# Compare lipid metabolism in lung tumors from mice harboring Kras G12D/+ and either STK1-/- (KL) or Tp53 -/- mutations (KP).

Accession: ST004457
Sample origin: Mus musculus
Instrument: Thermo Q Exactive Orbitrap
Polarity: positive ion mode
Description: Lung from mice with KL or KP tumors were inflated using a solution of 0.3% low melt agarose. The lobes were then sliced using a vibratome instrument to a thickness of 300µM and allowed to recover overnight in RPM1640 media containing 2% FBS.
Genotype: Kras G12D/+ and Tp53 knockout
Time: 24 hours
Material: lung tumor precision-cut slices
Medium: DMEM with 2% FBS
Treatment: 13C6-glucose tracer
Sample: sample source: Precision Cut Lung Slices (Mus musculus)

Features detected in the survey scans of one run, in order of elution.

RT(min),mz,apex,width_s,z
10.76,844.562,1.7e6,6,1
10.76,1721.067,1.6e6,6,1
10.76,713.543,1.3e6,7,-
10.76,735.499,1.1e6,13,-
10.76,893.615,1.1e6,6,1
10.76,884.583,9.2e5,4,-
10.76,893.674,9.0e5,6,-
10.76,733.529,7.1e5,5,1
10.77,868.562,3.4e6,6,-
10.77,616.560,1.6e6,8,1
10.77,874.582,1.3e6,6,1
10.77,607.530,7.0e5,7,-
10.77,888.574,6.8e5,4,-
10.77,865.602,6.7e5,6,-
10.77,670.561,6.6e5,16,-
10.78,1184.770,2.2e6,5,1
10.78,933.857,7.5e5,21,-
10.79,512.467,6.0e6,6,1
10.79,647.421,3.3e6,5,1
10.79,874.785,2.8e6,41,1
10.79,944.769,2.6e6,27,1
10.79,664.602,2.2e6,36,1
10.79,773.616,2.2e6,9,1
10.79,847.747,2.0e6,36,-
10.79,994.785,2.0e6,25,-
10.79,882.754,1.5e6,38,1
10.79,665.432,1.3e6,5,1
10.79,711.536,1.3e6,7,1
10.79,767.596,9.6e5,6,1
10.79,710.533,8.2e5,7,-
10.79,699.543,7.4e5,6,-
10.79,936.776,7.4e5,8,-
10.79,714.546,6.8e5,8,-
10.80,734.496,2.6e6,13,-
10.80,735.575,1.4e6,5,1
10.80,731.562,1.1e6,6,-
10.80,733.569,1.1e6,6,-
10.80,635.543,7.6e5,5,-
10.80,682.459,6.9e5,5,-
10.81,537.487,1.7e6,5,1
10.81,817.498,1.6e6,4,1
10.81,830.603,1.0e6,5,1
10.81,540.497,1.0e6,5,-
10.81,739.590,7.2e5,4,-
10.81,640.559,7.2e5,10,-
10.82,801.536,4.9e6,4,1
10.82,649.518,3.7e6,12,1
10.82,926.574,3.4e6,6,1
10.82,909.548,2.1e6,6,1
10.82,811.521,2.0e6,9,-
10.82,652.528,1.4e6,11,1
10.82,817.559,1.1e6,4,-
10.82,829.567,8.6e5,7,-
10.82,826.591,8.3e5,8,1
10.82,912.558,7.7e5,7,-
10.82,728.552,7.5e5,6,-
10.83,808.511,6.7e6,11,1
10.83,929.584,1.6e6,5,1
10.83,800.580,1.5e6,7,1
10.83,1548.046,1.3e6,5,1
10.83,828.596,1.3e6,4,1
10.83,1606.040,9.4e5,5,1
10.83,798.563,8.9e5,12,-
10.83,806.565,8.2e5,7,1
10.83,1630.041,7.2e5,6,1
10.84,791.552,7.0e6,6,1
10.84,774.526,3.6e6,6,-
10.84,1542.026,2.2e6,4,1
10.84,538.482,1.9e6,7,1
10.84,845.590,1.8e6,4,1
10.84,763.521,1.2e6,16,-
10.84,761.563,9.6e5,6,-
10.84,802.593,9.4e5,10,1
10.84,793.498,9.3e5,6,-
10.84,767.583,8.1e5,6,-
10.84,806.603,7.7e5,6,-
10.85,590.553,4.6e6,6,1
10.85,586.539,3.3e6,6,-
10.85,592.560,2.9e6,6,1
10.85,1524.045,2.2e6,5,1
10.85,780.595,2.2e6,6,1
10.85,809.542,1.5e6,5,1
10.85,778.591,1.5e6,6,1
10.85,828.564,1.5e6,6,-
10.85,1632.057,1.4e6,5,1
10.85,582.526,1.2e6,6,-
10.85,801.553,1.2e6,4,1
10.85,784.609,1.1e6,6,1
10.85,805.540,9.9e5,12,-
10.85,891.567,8.9e5,6,-
10.85,775.517,8.5e5,5,-
10.85,762.566,8.1e5,7,-
10.85,583.529,7.7e5,5,-
10.85,687.495,6.8e5,5,-
10.86,777.536,5.9e6,5,1
10.86,1494.026,5.5e6,5,1
10.86,588.546,4.2e6,6,1
10.86,1500.046,3.5e6,5,1
10.86,1518.026,2.4e6,5,1
10.86,587.543,2.1e6,6,-
10.86,584.533,2.0e6,6,-
10.86,1521.035,1.7e6,4,1
10.86,585.536,1.5e6,5,-
10.86,1511.049,1.2e6,4,-
10.86,763.570,1.1e6,6,-
10.86,908.595,1.0e6,7,-
10.86,1608.053,9.7e5,7,1
10.86,793.580,7.3e5,5,-
10.86,792.516,6.6e5,4,-
10.87,769.559,2.2e6,5,-
10.87,775.531,1.4e6,5,-
10.87,1516.006,1.0e6,6,-
10.87,783.606,9.3e5,5,-
10.87,804.595,7.9e5,6,-
10.87,1638.078,7.8e5,4,1
10.87,792.576,6.8e5,5,-
10.87,769.498,4.1e6,7,-
10.87,627.526,3.1e6,11,-
10.87,613.481,1.7e6,6,1
10.87,911.605,1.6e6,7,1
10.87,1527.049,1.5e6,5,1
10.87,1243.751,9.9e5,9,-
10.88,611.474,3.5e6,6,1
10.88,761.515,3.3e6,13,1
10.88,750.563,2.9e6,5,1
10.88,787.521,2.1e6,9,1
10.88,768.517,1.9e6,5,1
10.88,615.488,1.5e6,5,1
10.88,894.578,1.0e6,6,1
10.88,907.530,8.9e5,13,1
10.88,1512.052,8.5e5,4,-
10.88,584.488,8.3e5,5,-
10.89,862.624,1.7e6,5,1
10.89,916.600,1.2e6,5,1
10.89,1209.746,8.7e5,7,1
10.90,785.543,3.5e6,5,1
10.90,744.517,1.3e6,4,1
10.90,693.516,1.3e6,10,-
10.90,524.350,8.7e5,3,-
10.91,761.543,1.8e6,6,1
10.91,1244.784,1.7e6,5,1
10.91,930.847,1.3e6,40,-
10.91,712.644,1.1e6,18,1
10.92,794.722,3.1e6,45,1
10.92,566.418,2.2e6,5,1
10.92,995.788,1.4e6,24,-
10.92,1249.739,1.3e6,6,1
10.92,1024.677,9.4e5,5,1
10.92,1245.819,9.3e5,6,1
10.92,691.510,8.9e5,7,-
10.92,899.709,7.4e5,6,1
10.93,634.480,3.9e6,6,1
10.93,892.600,3.4e6,5,1
10.93,637.490,1.9e6,6,1
10.93,1251.837,9.6e5,6,1
10.93,641.503,8.3e5,5,-
10.93,932.796,7.1e5,21,-
10.94,838.559,2.8e6,5,1
10.94,844.580,1.1e6,5,-
10.94,796.549,1.0e6,5,1
10.94,566.513,1.0e6,5,1
10.94,752.542,7.8e5,5,-
10.94,881.584,5.4e6,10,-
10.94,864.558,4.3e6,11,-
10.94,757.574,4.1e6,5,1
10.94,714.505,1.4e6,5,1
10.94,715.550,1.1e6,5,-
10.94,683.569,9.6e5,5,1
10.94,849.693,9.6e5,7,1
10.95,563.503,2.5e6,6,1
10.95,821.532,9.9e5,6,-
10.95,741.551,9.7e5,5,-
10.95,800.542,7.6e5,5,-
10.95,946.776,7.3e5,25,-
10.95,886.760,7.2e5,14,1
10.95,679.556,7.1e5,4,1
10.96,803.552,1.9e6,5,-
10.96,713.511,1.3e6,4,-
10.97,820.579,4.2e6,5,1
10.97,779.552,2.7e6,6,-
10.97,834.527,1.7e6,8,-
10.97,749.532,1.1e6,4,-
10.97,676.528,1.0e6,3,1
10.97,883.592,9.6e5,10,-
10.97,706.537,7.1e5,7,-
10.98,796.578,5.6e6,5,1
10.98,797.532,4.0e6,5,1
10.98,690.506,2.0e6,12,-
10.98,817.568,1.7e6,4,1
10.98,705.552,1.0e6,5,1
10.98,776.543,8.4e5,11,-
10.98,811.557,8.0e5,6,-
10.98,831.570,6.9e5,5,-
10.98,803.524,6.7e5,7,-
10.99,914.574,2.1e6,5,1
10.99,637.518,1.8e6,6,1
10.99,804.556,7.6e5,6,-
11.00,788.563,7.3e5,6,-
11.00,789.567,6.9e5,7,-
11.01,802.520,1.7e6,5,-
11.01,1359.016,1.5e6,4,1
11.01,897.548,1.0e6,5,1
11.01,1458.036,9.8e5,4,1
11.01,795.589,7.4e5,5,-
11.01,1451.032,7.3e5,6,-
11.01,917.584,6.9e5,6,-
11.01,793.582,6.7e5,5,-
11.01,705.596,6.4e6,6,1
11.01,886.579,2.8e6,5,1
11.01,700.488,2.6e6,5,1
11.01,866.575,1.8e6,4,1
11.01,849.548,1.5e6,5,-
11.01,1461.048,1.0e6,4,1
11.01,931.600,1.0e6,5,-
11.01,1379.083,9.1e5,4,1
11.01,617.532,8.7e5,8,-
11.02,613.518,7.4e6,5,1
11.02,1356.005,1.6e6,4,1
11.02,703.496,1.2e6,5,1
11.03,873.548,3.6e6,5,1
11.03,891.578,2.6e6,6,1
11.03,837.641,1.6e6,5,1
11.03,854.646,9.1e5,5,-
11.03,786.557,6.9e5,7,-
11.04,731.532,6.0e6,11,1
11.04,755.532,5.7e6,7,1
11.04,589.518,3.9e6,10,1
11.04,616.528,2.4e6,6,-
11.04,821.553,1.5e6,5,1
11.04,787.559,7.8e5,7,-
11.05,1081.699,3.7e6,5,1
11.05,696.475,2.1e6,5,1
11.05,862.579,7.2e5,6,-
11.06,572.574,2.4e6,5,-
11.06,745.498,2.0e6,5,-
11.06,571.570,1.3e6,5,-
11.06,561.524,1.2e6,5,1
11.06,1401.016,1.2e6,3,1
11.06,739.571,9.8e5,4,-
11.06,1407.038,8.5e5,3,1
11.06,737.564,8.3e5,4,-
11.07,564.547,5.4e6,5,1
11.07,574.580,3.7e6,5,1
11.07,613.271,2.9e6,5,1
11.07,580.600,2.4e6,4,1
11.07,751.558,1.9e6,10,1
11.07,726.526,1.6e6,5,1
11.07,613.595,1.6e6,20,-
11.07,558.526,1.2e6,5,-
11.07,1404.026,1.1e6,4,1
11.07,752.582,1.0e6,5,1
11.07,1446.027,9.8e5,3,1
11.07,755.593,8.5e5,4,-
11.07,847.582,7.1e5,3,1
11.07,772.650,6.8e5,4,-
11.07,796.729,6.7e5,31,-
11.08,566.553,5.9e6,5,1
11.08,562.540,4.7e6,5,1
11.08,568.560,4.0e6,5,1
11.08,576.587,3.8e6,4,1
11.08,578.593,3.3e6,4,1
11.08,748.548,3.0e6,6,1
11.08,743.553,2.6e6,6,1
11.08,560.533,2.6e6,5,-
11.08,561.536,1.9e6,5,-
11.08,573.577,1.5e6,5,-
11.08,582.607,1.4e6,5,-
11.08,776.522,1.1e6,5,-
11.08,760.610,1.1e6,5,1
11.08,768.637,1.0e6,5,-
11.08,741.576,9.9e5,5,1
11.08,1560.058,9.8e5,4,1
11.08,751.519,8.8e5,5,-
11.08,772.548,8.3e5,8,-
11.08,767.634,7.7e5,3,-
11.08,825.647,6.8e5,7,-
11.08,729.537,6.5e6,5,1
11.08,840.558,5.4e6,6,1
11.08,570.567,2.7e6,4,-
11.08,1065.704,2.3e6,5,1
11.08,805.536,1.9e6,5,-
11.08,719.532,1.5e6,8,1
11.08,559.530,1.2e6,5,-
11.08,754.590,1.1e6,5,-
11.08,862.551,1.1e6,4,-
11.08,840.575,1.1e6,5,1
11.08,823.547,1.0e6,7,1
11.08,764.623,9.8e5,4,1
11.08,1452.045,9.1e5,4,1
11.08,948.329,8.2e5,6,-
11.08,770.643,8.1e5,5,-
11.08,745.590,6.9e5,4,-
11.08,735.557,6.7e5,3,-
11.08,751.610,6.7e5,4,1
11.09,857.585,4.8e6,6,1
11.09,776.579,2.3e6,5,1
11.09,649.401,1.6e6,4,1
11.09,756.596,1.5e6,5,1
11.09,732.553,1.1e6,6,1
11.09,863.605,9.9e5,5,-
11.09,846.578,9.1e5,6,-
11.10,612.592,3.1e6,22,-
11.10,709.585,3.0e6,6,-
11.10,715.605,2.3e6,6,-
11.10,793.548,2.2e6,5,-
11.10,799.548,1.1e6,4,-
11.10,777.525,6.8e5,4,-
11.11,1033.734,5.8e6,5,1
11.11,711.594,4.0e6,6,1
11.11,723.540,2.8e6,5,1
11.11,786.528,2.5e6,13,1
11.11,657.235,2.3e6,6,1
11.11,709.608,2.1e6,5,-
11.11,707.578,2.1e6,5,1
11.11,816.574,1.9e6,4,1
11.11,802.538,1.8e6,6,1
11.11,592.528,1.8e6,5,1
11.11,822.527,7.7e5,9,-
11.11,536.277,7.6e5,4,-
11.11,531.462,7.2e5,60,-
11.11,732.597,7.1e5,3,-
11.11,850.592,7.1e5,5,-
11.11,761.532,6.9e5,5,-
11.12,810.528,3.9e6,16,1
11.12,960.532,1.3e6,4,2
11.12,778.558,1.1e6,5,-
11.12,1263.830,7.6e5,4,1
11.12,1015.722,7.5e5,4,-
11.12,792.543,7.3e5,3,-
11.12,1032.727,7.1e5,6,-
11.12,639.535,6.9e5,4,-
11.13,1229.772,2.3e6,6,1
11.13,512.277,2.0e6,4,1
11.13,1042.737,1.5e6,5,1
11.14,871.569,5.6e6,5,1
11.14,1024.677,5.2e6,5,1
11.14,611.539,4.7e6,5,1
11.14,769.548,4.7e6,5,1
11.14,530.287,1.0e6,4,1
11.14,739.527,9.9e5,8,-
11.14,736.511,8.8e5,10,1
11.14,768.517,8.1e5,9,1
11.14,716.608,7.1e5,5,-
11.15,583.508,1.4e6,4,1
11.15,798.527,2.1e6,6,-
11.15,1450.083,1.0e6,4,1
11.15,597.586,7.9e5,4,-
11.15,1529.066,6.8e5,3,-
11.16,1504.078,2.5e6,4,1
11.16,786.625,2.1e6,5,1
11.16,765.585,1.8e6,5,-
11.16,726.595,1.5e6,6,-
11.16,763.579,1.4e6,4,-
11.16,777.535,1.4e6,5,-
11.16,768.545,1.4e6,5,-
11.16,761.573,8.7e5,6,-
11.16,733.618,7.6e5,6,-
11.16,1469.100,7.3e5,4,-
11.16,784.580,6.7e5,6,-
11.17,771.514,3.9e6,4,1
11.17,1498.057,3.7e6,4,1
11.17,586.548,3.4e6,6,-
11.17,782.611,2.9e6,5,1
11.17,726.504,2.7e6,5,-
11.17,587.552,2.4e6,5,-
11.17,780.605,2.1e6,5,1
11.17,778.597,1.7e6,4,1
11.17,723.585,1.7e6,10,-
11.17,767.592,1.6e6,5,1
11.17,659.512,1.4e6,6,1
11.17,585.545,1.3e6,6,-
11.17,936.625,1.1e6,8,-
11.17,604.609,7.7e5,5,-
11.17,546.310,6.7e5,4,-
11.18,588.555,6.2e6,5,1
11.18,594.575,5.9e6,5,1
11.18,752.542,3.6e6,5,-
11.18,679.448,3.6e6,5,1
11.18,1459.068,2.3e6,5,1
11.18,596.582,2.3e6,6,-
11.18,584.542,2.1e6,6,-
11.18,771.577,1.9e6,5,-
11.18,897.622,1.8e6,6,1
11.18,728.602,1.5e6,7,-
11.18,724.589,1.3e6,6,-
11.18,709.555,1.2e6,4,-
11.18,799.531,1.0e6,6,-
11.18,598.589,6.9e5,5,-
11.18,714.505,6.9e5,7,-
11.18,602.602,6.7e5,6,1
11.18,600.596,6.6e5,4,-
11.19,729.605,1.9e6,7,1
11.19,727.598,1.8e6,7,-
11.19,725.591,1.6e6,8,-
11.19,1408.037,1.4e6,5,1
11.19,615.534,9.5e5,6,1
11.19,1663.102,8.7e5,5,-
11.19,764.581,8.0e5,5,-
11.19,762.575,6.8e5,4,-
11.20,1457.061,1.7e6,5,1
